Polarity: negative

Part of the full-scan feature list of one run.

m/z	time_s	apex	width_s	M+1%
296.090	231	2.9e1	4	-
522.003	231	2.6e1	3	-
387.726	231	1.4e1	3	-
485.036	231	4.1e1	4	-
208.041	231	3.2e1	4	-
896.106	231	2.3e1	4	-
511.979	232	4.2e1	7	-
195.067	232	3.0e1	6	-
447.055	232	8.5e1	7	-
521.181	232	6.3e1	3	-
609.157	233	2.7e1	4	-
183.017	233	1.7e1	8	-
755.200	233	6.5e1	3	-
1002.292	233	1.8e1	3	-
511.057	234	8.6e1	5	-
886.147	234	2.1e1	3	-
168.838	234	1.8e1	4	-
476.047	235	7.8e1	4	-
259.011	235	7.4e1	3	-
1247.278	235	7.0e1	4	-
636.129	235	6.6e1	3	-
627.950	235	5.9e1	2	-
358.030	235	5.0e1	12	-
1001.247	235	4.9e1	4	-
573.988	235	3.0e1	3	-
152.896	235	2.2e1	4	-
475.051	235	8.2e1	2	-
953.114	235	7.4e1	3	-
891.177	235	5.2e1	4	-
945.176	235	4.6e1	4	-
894.169	235	2.1e1	3	-
867.173	235	1.7e1	3	-
655.130	235	1.2e1	3	-
982.118	236	1.7e1	5	-
652.121	236	3.8e1	4	-
115.922	236	1.3e1	5	-
195.063	237	5.9e1	3	-
1217.294	237	2.6e1	4	42
208.036	237	2.3e1	3	-
358.026	238	4.3e1	10	-
474.000	238	7.0e1	4	-
439.039	238	6.3e1	5	-
137.009	238	5.1e1	22	-
401.097	238	5.0e1	4	-
775.182	238	2.4e1	3	-
455.081	239	6.2e1	5	-
221.082	239	5.8e1	3	-
890.171	239	5.2e1	3	-
295.079	239	5.1e1	4	-
786.214	239	3.4e1	2	-
232.033	239	1.6e1	4	-
1120.284	239	6.9e1	3	-
607.167	239	5.2e1	4	-
1255.332	239	3.4e1	3	-
121.027	239	3.1e1	3	-
163.034	239	1.8e1	6	-
720.095	239	1.8e1	6	-
820.138	239	1.7e1	4	-
209.044	240	6.8e1	5	-
718.223	240	6.2e1	3	-
1003.355	240	5.0e1	4	-
1256.319	240	2.1e1	4	-
729.273	240	1.4e1	4	-
734.147	240	8.4e1	4	-
697.194	240	3.6e1	3	-
161.045	241	6.8e1	3	-
508.098	241	3.4e1	4	-
101.023	241	2.0e1	3	-
635.158	241	1.9e1	4	-
534.078	241	1.4e1	3	-
153.092	242	8.1e1	2	-
307.089	242	3.9e1	4	-
926.189	242	1.5e1	3	-
113.026	242	1.4e1	6	-
879.319	242	8.9e1	6	-
481.055	242	6.8e1	7	-
650.094	242	6.3e1	3	29
973.341	242	2.8e1	3	-
976.369	243	8.6e1	5	59
195.065	243	6.6e1	3	-
1006.332	243	1.3e1	4	-
606.087	243	1.3e1	3	-
604.091	243	5.4e1	2	-
381.080	244	7.8e1	6	-
134.863	244	1.2e1	9	-
915.313	244	1.7e1	4	-
575.145	244	8.9e0	3	-
880.326	245	4.3e1	4	-
734.147	245	3.4e1	3	-
582.192	246	1.3e1	3	-
149.057	246	1.0e1	4	-
549.200	247	4.1e1	4	-
102.949	247	2.1e1	12	-
711.251	247	1.4e1	4	-
534.157	247	3.9e1	5	-
521.197	247	3.6e1	3	-
503.166	247	2.2e1	3	-
611.141	247	2.1e1	5	-
748.126	247	1.6e1	4	-
813.337	247	1.3e1	4	-
277.068	247	1.3e1	6	-
522.194	247	9.9e0	4	-
581.177	248	4.5e1	5	-
683.248	248	3.9e1	3	-
741.219	248	2.0e1	3	-
385.116	248	8.2e1	5	-
763.273	248	2.9e1	5	-
265.075	249	3.4e1	4	-
828.242	249	2.1e1	3	-
809.121	249	1.2e1	4	-
224.061	249	8.1e0	5	-
1343.362	249	7.0e1	4	-
325.092	249	5.6e1	4	-
674.611	249	1.7e1	2	-
753.206	249	1.2e1	4	-
567.134	250	4.4e1	3	65
205.051	250	2.4e1	5	-
1297.367	250	1.9e1	3	-
424.066	250	5.3e1	4	-
462.132	250	4.7e1	3	-
207.030	250	4.4e1	5	-
657.155	250	4.1e1	3	-
371.100	250	2.6e1	7	-
1395.277	250	1.4e1	4	-
568.144	250	1.2e1	3	-
389.120	251	7.5e1	5	-
667.185	251	5.0e1	6	-
168.836	251	1.2e1	9	-
729.232	251	3.1e1	5	-
785.159	251	1.6e1	4	-
115.919	251	1.0e1	8	-
513.208	252	6.2e1	4	-
447.056	252	5.4e1	8	-
115.002	252	3.6e1	3	-
208.036	252	2.9e1	2	-
433.203	252	2.8e1	4	-
1075.408	252	2.3e1	4	-
137.010	252	6.5e1	24	-
133.014	252	5.5e1	3	-
163.043	252	3.6e1	3	-
149.023	252	2.8e1	4	-
165.053	252	1.8e1	3	-
741.248	252	1.2e1	4	-
624.185	252	1.0e1	3	-
552.178	253	3.8e1	5	-
163.037	253	3.3e1	5	-
438.177	253	5.3e1	3	-
205.055	253	1.2e1	4	-
591.265	255	5.4e1	3	-
973.317	255	8.3e1	2	54
777.263	255	4.2e1	3	-
662.200	256	6.7e1	5	-
691.111	256	5.2e1	4	-
293.161	256	4.7e1	3	-
754.209	256	4.6e1	4	-
405.156	256	3.6e1	3	-
481.061	256	2.2e1	8	-
322.095	256	7.8e1	3	-
970.205	256	6.0e1	3	-
113.022	256	4.9e1	5	-
116.929	256	4.7e1	12	-
826.247	256	4.3e1	3	-
113.026	257	6.4e1	3	-
1072.207	257	3.6e1	2	-
567.172	257	2.4e1	4	-
751.091	257	1.5e1	4	-
668.193	257	7.3e1	3	-
333.013	257	4.6e1	3	-
391.084	257	4.2e1	5	-
608.171	257	3.1e1	3	-
404.038	257	2.4e1	3	-
829.308	257	1.0e1	4	-
358.019	258	3.8e1	4	-
291.050	258	3.1e1	3	-
325.016	258	2.8e1	5	-
376.050	258	2.6e1	3	-
143.035	258	1.7e1	4	-
1360.360	258	6.6e1	3	-
857.318	258	6.5e1	3	-
1075.406	258	1.3e1	4	-
183.013	259	1.6e1	9	-
134.867	259	9.5e0	4	-
564.083	260	4.4e1	4	-
492.094	260	1.5e1	3	-
740.228	261	2.4e1	3	-
944.343	262	4.6e1	3	-
777.250	262	4.0e1	2	-
778.281	262	2.0e1	5	-
102.951	262	1.9e1	5	-
852.144	262	7.6e1	3	-
441.280	262	5.0e1	4	-
854.142	262	2.2e1	3	-
827.254	262	2.0e1	6	-
959.332	262	2.0e1	3	-
485.121	263	5.3e1	4	37
547.185	263	2.3e1	4	-
223.062	263	1.9e1	4	-
179.055	263	7.8e1	4	-
482.102	263	2.4e1	4	-
563.050	263	2.4e1	5	-
